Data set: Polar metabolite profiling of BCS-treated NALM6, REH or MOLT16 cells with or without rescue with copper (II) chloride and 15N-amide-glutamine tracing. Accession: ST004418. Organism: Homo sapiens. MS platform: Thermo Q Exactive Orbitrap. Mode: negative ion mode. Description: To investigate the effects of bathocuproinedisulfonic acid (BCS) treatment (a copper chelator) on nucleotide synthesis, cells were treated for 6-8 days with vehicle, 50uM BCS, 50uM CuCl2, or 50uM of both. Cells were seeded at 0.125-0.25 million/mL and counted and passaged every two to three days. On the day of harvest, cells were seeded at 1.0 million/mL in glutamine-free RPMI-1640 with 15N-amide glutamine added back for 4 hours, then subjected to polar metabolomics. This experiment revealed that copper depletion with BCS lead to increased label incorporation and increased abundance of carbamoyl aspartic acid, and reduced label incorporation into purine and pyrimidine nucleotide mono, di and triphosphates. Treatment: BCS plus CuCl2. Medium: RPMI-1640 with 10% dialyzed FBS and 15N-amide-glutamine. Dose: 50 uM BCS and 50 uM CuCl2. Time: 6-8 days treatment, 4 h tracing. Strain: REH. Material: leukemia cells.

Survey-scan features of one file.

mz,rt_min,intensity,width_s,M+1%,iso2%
116.985,12.12,1.1e6,30,-,-
595.924,12.14,2.3e5,12,-,-
235.010,12.14,1.0e6,13,-,-
118.944,12.14,3.3e5,15,-,-
409.044,12.17,8.4e5,38,-,-
320.063,12.17,4.7e5,20,14,-
304.983,12.17,3.7e5,9,-,-
216.910,12.17,3.5e5,11,-,-
194.929,12.19,3.8e5,9,-,-
138.972,12.19,2.4e5,14,-,-
505.928,12.21,1.5e6,15,28,15
482.962,12.21,1.5e6,15,-,-
252.461,12.22,1.0e6,15,22,-
390.983,12.22,5.6e5,22,-,-
403.993,12.22,3.9e5,17,-,-
231.016,12.22,3.7e5,15,-,-
391.034,12.22,3.0e5,27,-,-
438.034,12.22,2.0e5,11,-,-
492.933,12.22,1.9e5,9,14,26
177.005,12.22,1.9e5,20,-,-
186.006,12.24,8.7e5,17,-,-
504.931,12.24,5.6e5,15,-,-
251.963,12.24,4.2e5,13,-,-
142.016,12.24,3.7e5,20,-,-
290.968,12.24,2.9e5,14,-,-
174.042,12.24,2.2e5,15,-,-
392.905,12.24,2.0e5,15,-,-
440.050,12.24,1.9e5,9,-,-
351.039,12.24,1.8e5,12,-,-
485.964,12.24,1.7e5,14,-,-
124.000,12.27,1.5e6,67,-,-
415.957,12.27,2.7e5,17,-,-
112.990,12.27,2.5e5,44,-,-
124.018,12.29,3.4e5,17,-,-
123.011,12.29,2.4e5,39,-,-
318.047,12.31,2.7e5,15,14,-
365.037,12.32,3.7e5,18,-,-
212.990,12.32,3.5e5,15,-,-
125.026,12.32,2.4e5,66,-,-
305.063,12.32,2.1e5,15,-,-
316.032,12.32,1.9e5,15,16,-
351.058,12.32,1.7e5,18,-,-
124.000,12.35,1.6e6,5,-,-
294.994,12.35,4.7e5,21,-,-
244.047,12.35,3.9e5,12,13,-
111.011,12.37,2.2e6,23,-,-
87.009,12.37,8.4e5,30,-,-
372.972,12.37,2.8e5,21,-,-
163.026,12.42,2.4e6,15,-,-
168.992,12.42,2.5e5,18,-,-
360.972,12.42,2.3e5,20,-,-
361.053,12.42,2.0e5,14,-,-
124.000,12.45,1.9e6,6,-,-
310.989,12.45,6.6e5,15,8,-
96.970,12.45,6.4e5,223,-,-
388.967,12.47,2.8e5,17,15,-
333.047,12.47,1.7e5,26,9,-
251.471,12.50,2.2e5,14,-,-
252.468,12.52,4.4e5,15,-,-
505.943,12.52,2.8e5,18,-,-
177.042,12.52,1.8e5,14,-,-
483.973,12.54,8.3e5,15,14,4
363.039,12.54,4.0e5,27,15,-
122.993,12.55,8.8e5,20,-,-
482.976,12.55,4.7e5,15,-,-
481.978,12.55,4.5e5,18,-,-
251.969,12.57,2.6e5,10,-,-
197.996,12.57,4.8e5,9,-,-
421.064,12.57,3.0e5,18,18,-
274.058,12.57,2.2e5,14,-,-
219.016,12.57,1.9e5,14,-,-
335.063,12.59,1.0e6,74,12,-
257.982,12.59,1.0e6,3,12,7
382.064,12.59,6.7e5,14,11,-
449.059,12.59,1.9e5,18,21,-
381.049,12.60,1.4e6,15,13,-
151.995,12.60,5.4e5,8,-,-
369.000,12.60,2.1e5,15,-,-
247.010,12.62,4.7e5,15,13,-
380.053,12.64,3.4e5,15,-,-
155.994,12.65,2.7e6,8,11,-
110.993,12.67,2.5e6,8,8,8
197.913,12.67,8.6e5,9,-,-
337.042,12.67,4.3e5,17,-,-
360.058,12.67,3.2e5,17,7,-
198.016,12.67,3.0e5,11,-,-
140.037,12.67,2.8e5,20,-,-
359.027,12.67,2.6e5,15,-,-
153.948,12.67,2.3e5,18,-,-
197.955,12.67,2.0e5,6,-,-
184.027,12.67,1.7e5,21,-,-
168.985,12.70,7.1e5,21,-,-
197.973,12.70,4.2e5,17,-,-
166.016,12.70,3.0e5,21,-,-
177.031,12.70,1.7e5,32,-,-
197.978,12.72,2.3e6,15,-,-
108.005,12.72,1.7e6,14,-,-
197.996,12.72,1.4e6,14,-,-
151.995,12.72,1.2e6,15,-,-
138.988,12.72,8.3e5,21,8,-
418.964,12.72,7.1e5,12,-,-
154.986,12.72,4.4e5,15,-,-
198.000,12.72,4.1e5,9,-,-
390.069,12.72,3.2e5,14,-,-
125.008,12.72,3.2e5,18,-,-
304.079,12.72,2.9e5,12,-,-
139.995,12.72,2.9e5,20,-,-
167.990,12.72,2.3e5,12,-,-
330.048,12.72,2.1e5,13,7,-
460.902,12.72,2.1e5,18,8,-
126.988,12.72,2.0e5,11,-,-
129.021,12.75,1.9e6,24,-,-
138.021,12.75,1.1e6,71,-,-
319.031,12.75,8.0e5,16,15,2
154.995,12.75,2.5e5,17,-,-
177.042,12.75,2.0e5,11,-,-
197.980,12.77,1.9e6,15,-,-
219.969,12.77,9.8e5,20,11,-
136.996,12.77,9.6e5,18,-,-
135.988,12.77,9.0e5,15,-,-
87.009,12.77,6.3e5,23,-,-
98.490,12.77,6.1e5,17,-,-
154.998,12.77,5.4e5,14,-,-
339.058,12.77,3.6e5,18,-,-
458.904,12.77,3.3e5,33,23,-
154.049,12.77,2.6e5,14,-,-
201.983,12.77,2.0e5,27,-,-
291.037,12.77,1.9e5,21,-,-
369.058,12.77,1.8e5,11,-,-
226.019,12.77,1.7e5,18,-,-
335.027,12.77,1.7e5,5,-,-
110.993,12.80,2.5e6,9,-,-
461.059,12.80,1.1e6,15,20,6
197.916,12.80,7.0e5,11,-,-
107.993,12.80,5.9e5,17,-,-
154.005,12.80,5.4e5,11,-,-
378.049,12.80,2.8e5,20,-,-
236.998,12.80,2.6e5,24,-,-
123.988,12.80,2.5e5,17,-,-
419.967,12.80,2.3e5,8,-,-
164.019,12.80,2.0e5,15,-,-
388.946,12.80,1.9e5,14,-,-
422.088,12.80,1.9e5,11,9,-
309.965,12.80,1.8e5,15,-,-
96.004,12.80,1.8e5,15,-,-
440.946,12.80,1.7e5,15,-,-
287.042,12.80,1.7e5,14,-,-
251.042,12.82,2.5e5,14,-,-
259.962,12.82,2.1e5,20,-,-
372.058,12.82,1.9e5,13,10,-
171.141,12.82,1.8e5,46,-,-
349.042,12.85,2.4e5,14,24,-
216.016,12.87,1.1e6,41,8,-
259.047,12.87,1.7e5,18,-,-
169.993,12.90,8.9e5,67,7,-
172.027,12.90,3.7e5,48,-,-
337.960,12.90,2.7e5,11,6,-
113.026,12.90,1.7e5,55,-,-
106.997,12.95,1.9e6,8,-,-
134.995,12.97,2.5e5,24,-,-
427.054,13.02,4.1e5,17,15,3
178.959,13.02,1.7e5,30,-,-
138.967,13.05,4.9e5,24,-,-
116.001,13.05,2.0e5,45,-,-
129.021,13.08,1.2e6,21,-,-
256.956,13.08,1.2e6,21,9,-
87.009,13.08,6.7e5,24,-,-
115.005,13.10,5.9e5,27,-,-
112.990,13.10,1.8e5,20,-,-
337.042,13.13,8.8e5,15,-,-
128.037,13.15,8.7e5,9,-,-
116.980,13.15,1.9e5,14,-,-
543.953,13.20,3.1e5,18,50,36
580.026,13.20,1.8e5,14,-,-
521.985,13.20,5.2e5,17,-,-
215.978,13.20,1.8e5,38,-,-
546.944,13.23,3.6e5,20,27,20
141.021,13.25,6.4e5,20,8,-
524.976,13.25,5.5e5,18,11,-
312.037,13.28,3.1e5,15,-,-
345.058,13.32,7.8e5,14,14,3
219.016,13.33,6.9e5,15,7,-
315.995,13.33,2.3e5,16,12,-
349.042,13.38,4.5e5,16,16,-
289.021,13.38,2.2e5,15,-,-
159.031,13.40,2.5e5,15,-,-
231.016,13.40,2.5e5,14,11,-
518.092,13.42,1.8e5,17,22,-
128.037,13.46,8.2e5,15,-,-
245.031,13.48,2.1e5,16,-,-
313.005,13.51,3.6e5,69,-,-
129.021,13.56,1.3e6,8,-,-
187.967,13.56,2.0e5,15,-,-
229.960,13.58,3.4e5,23,-,-
259.010,13.58,2.5e5,15,12,-
337.042,13.61,6.5e5,29,-,-
129.021,13.69,1.2e6,12,-,-
229.977,13.69,2.9e5,74,-,-
128.037,13.71,8.3e5,15,-,-
117.021,13.71,5.6e5,356,-,-
87.009,13.71,4.8e5,287,-,-
292.979,13.71,1.9e5,17,-,-
145.016,13.74,1.6e6,58,-,-
128.009,13.79,2.1e5,18,-,-
138.021,13.84,8.1e5,12,-,-
110.026,13.86,5.1e5,11,-,-
319.032,13.86,5.0e5,17,-,-
373.042,13.88,2.2e5,17,19,-
345.058,13.89,7.5e5,14,14,-
128.037,13.91,9.4e5,56,7,-
358.019,13.94,1.9e5,14,-,-
386.009,13.94,1.8e5,18,-,-
240.052,13.96,1.8e6,12,10,-
342.045,13.96,1.8e6,15,11,-
663.117,13.96,5.1e5,9,25,7
364.027,13.96,5.1e5,17,-,-
110.026,13.96,7.2e5,6,7,-
424.038,13.96,2.8e5,12,20,-
685.099,13.96,2.6e5,12,34,-
172.063,13.96,2.4e5,14,-,-
284.042,13.96,2.4e5,13,-,-
146.048,13.96,2.1e5,17,-,-
502.015,13.96,2.0e5,11,21,10
145.016,13.99,1.1e6,5,-,-
159.529,13.99,6.7e5,14,-,-
216.052,13.99,6.5e5,14,8,-
273.062,13.99,2.7e5,15,15,-
335.063,14.01,6.5e5,15,16,3
165.021,14.01,2.7e5,388,-,-
275.042,14.03,2.0e5,18,-,-
424.055,14.04,2.1e5,18,18,-
217.036,14.04,2.0e5,18,-,-
435.079,14.06,1.7e5,30,17,-
129.021,14.12,1.1e6,20,-,-
153.114,14.12,1.8e5,23,-,-
145.016,14.24,1.3e6,17,-,-
127.005,14.24,5.7e5,101,-,-
347.027,14.47,1.1e6,18,13,3
129.021,14.47,1.0e6,11,-,-
129.021,14.57,1.0e6,6,-,-
138.021,14.57,7.0e5,23,-,-
195.088,14.60,4.8e5,24,-,-
145.016,14.62,1.2e6,70,-,-
131.084,14.62,9.2e5,12,5,-
178.061,14.62,2.7e5,24,-,-
183.114,14.65,1.5e6,24,-,-
138.095,14.67,2.8e5,24,-,-
235.080,14.67,2.2e5,23,-,-
129.021,14.70,1.0e6,26,-,-
205.096,14.72,2.2e5,24,-,-
116.930,14.80,3.8e5,43,-,-
194.907,14.83,4.7e5,44,-,-
254.983,14.95,3.2e5,15,-,-
138.021,15.08,6.5e5,40,-,-
128.037,15.13,7.2e5,17,-,-
89.025,15.26,5.0e5,12,-,-
170.011,15.29,2.1e5,174,-,-
214.001,15.44,5.8e5,166,-,-
384.004,15.44,1.9e5,15,17,-
141.021,15.47,1.8e5,19,-,-
89.025,15.49,5.3e5,17,-,-
145.016,15.59,9.1e5,25,-,-
258.922,15.65,2.9e5,287,-,-
172.959,15.70,1.4e6,167,-,-
166.056,15.72,2.1e5,412,-,-
213.983,15.75,1.8e6,34,7,5
128.037,15.77,7.2e5,40,-,-
378.989,15.79,5.0e5,19,15,2
426.956,15.80,1.9e5,22,19,-
413.959,15.83,1.9e5,20,-,-
168.985,15.85,1.9e5,25,-,-
167.977,15.85,1.8e5,20,-,-
432.943,15.87,2.7e5,20,15,-
138.021,15.88,6.3e5,14,-,-
128.037,15.95,7.1e5,9,-,-
335.009,16.06,2.6e5,22,16,5
141.003,16.11,2.8e5,22,-,-
138.021,16.16,7.3e5,26,-,-
128.037,16.21,6.7e5,25,-,-
389.476,16.41,1.8e5,26,-,-
128.037,16.52,6.6e5,14,-,-
363.978,16.54,5.7e5,19,13,5
172.959,16.98,1.3e6,8,-,-
154.949,16.98,5.9e5,271,-,-
89.025,16.98,5.5e5,158,-,-
232.926,17.01,3.0e5,225,-,-
145.016,17.06,7.0e5,28,-,-
138.021,17.11,5.7e5,29,-,-
128.037,17.19,6.8e5,34,-,-
425.972,17.21,1.8e5,19,16,9
128.037,17.34,6.4e5,14,-,-
172.959,17.37,1.3e6,96,-,-
406.903,17.37,2.3e5,179,-,-
128.037,17.52,6.6e5,42,-,-
145.016,17.60,6.3e5,19,-,-
138.021,17.65,5.2e5,9,-,-
250.949,17.70,2.3e5,215,-,-
328.926,17.78,3.4e5,220,-,-
314.887,17.86,1.9e5,198,-,-
145.016,17.89,6.0e5,12,-,-
172.972,17.89,1.8e5,224,-,-
138.021,17.96,5.6e5,29,-,-
145.016,18.09,5.5e5,14,-,-
129.021,18.19,5.8e5,46,-,-
145.016,18.50,5.4e5,54,-,-
365.993,18.55,3.1e5,26,-,-
100.986,18.56,3.6e5,138,-,-
244.907,18.61,2.0e5,77,-,-
128.037,18.71,7.0e5,86,-,-
99.009,18.71,2.9e5,5,-,-
138.021,18.76,6.7e5,105,-,-
89.025,18.83,5.7e5,86,-,-
219.176,18.83,2.5e5,81,-,-
120.974,18.83,1.8e5,64,-,-
88.004,18.86,2.5e5,14,-,-
122.974,18.86,2.2e5,4,-,-
188.931,18.88,3.8e5,10,-,-
122.964,18.88,2.5e5,6,-,-
162.905,18.88,2.5e5,7,-,-
825.061,18.88,2.1e5,9,-,-
228.917,18.88,2.0e5,6,-,-
136.042,18.88,1.9e5,371,-,-
144.977,18.91,2.1e6,10,-,-
122.974,18.91,2.1e5,10,-,-
200.959,18.91,1.9e5,13,-,-
188.957,18.91,1.8e5,16,-,-
354.860,18.93,2.3e5,22,-,-
767.747,18.93,1.9e5,15,-,-
182.990,18.93,1.7e5,6,-,-
229.024,18.95,3.0e5,10,-,-
180.928,18.96,8.5e5,30,-,-
188.949,18.96,3.6e5,12,-,-
860.382,18.96,2.9e5,6,-,-
478.858,18.96,1.9e5,26,-,-
286.891,18.98,7.4e5,29,-,-
167.962,18.98,4.1e5,39,-,-
315.903,18.98,3.1e5,15,-,-
306.922,18.98,2.5e5,45,-,-
354.893,18.98,2.0e5,10,-,-
73.978,18.98,2.0e5,6,-,-
620.814,18.98,2.0e5,14,-,-
294.767,18.98,1.8e5,6,-,-
294.882,18.98,1.8e5,23,-,-
70.313,18.98,1.8e5,10,-,-
667.285,18.98,1.7e5,9,-,-
188.871,18.98,1.7e5,9,-,-
270.943,19.00,2.1e6,29,-,-
82.975,19.00,1.5e6,13,-,-
897.705,19.00,1.5e6,23,-,-
189.944,19.00,1.4e6,32,-,-
484.851,19.00,1.3e6,22,-,-
970.683,19.00,1.0e6,20,-,-
732.093,19.00,9.2e5,26,-,-
246.899,19.00,8.9e5,25,-,-
162.954,19.00,8.8e5,10,-,-
162.968,19.00,8.4e5,19,-,-
164.979,19.00,6.5e5,33,-,-
580.313,19.00,6.4e5,19,-,-
392.855,19.00,6.0e5,21,-,-
400.891,19.00,4.9e5,24,-,-
162.906,19.00,4.3e5,19,-,-
653.796,19.00,3.3e5,17,-,-
648.119,19.00,3.2e5,14,-,-
182.924,19.00,2.6e5,32,-,-
386.881,19.00,2.4e5,7,-,-
590.816,19.00,2.3e5,20,-,-
387.879,19.00,2.3e5,13,-,-
99.007,19.00,2.3e5,20,-,-
162.950,19.00,2.1e5,7,-,-
76.200,19.00,1.9e5,10,-,-
128.001,19.00,1.8e5,7,-,-
122.933,19.00,1.8e5,28,-,-
268.940,19.00,1.7e5,7,-,-
82.087,19.00,1.7e5,13,-,-
79.865,19.00,1.7e5,14,-,-
507.836,19.03,1.4e6,25,49,-
789.405,19.03,1.4e6,22,-,-
950.687,19.03,9.8e5,22,-,-
739.260,19.03,8.7e5,22,-,-
162.967,19.03,7.9e5,10,-,-
352.863,19.03,6.9e5,25,-,-
362.892,19.03,5.3e5,28,-,-
163.016,19.03,4.4e5,17,-,-
79.865,19.03,3.8e5,12,-,-
825.061,19.03,3.3e5,9,-,-
243.980,19.03,3.3e5,10,-,-
101.990,19.03,2.3e5,7,-,-
401.082,19.03,2.0e5,12,-,-
189.009,19.03,1.7e5,33,-,-
336.901,19.05,1.7e6,28,-,-
613.299,19.05,1.1e6,19,-,-
633.296,19.05,8.1e5,19,-,-
334.876,19.05,6.6e5,26,-,-
294.887,19.05,5.6e5,26,-,-
335.398,19.05,3.3e5,10,-,-
692.783,19.05,3.0e5,16,-,-
683.775,19.05,2.7e5,16,51,-
844.722,19.05,2.2e6,23,-,-
309.952,19.05,2.0e6,25,-,-
310.936,19.05,2.0e6,26,-,-
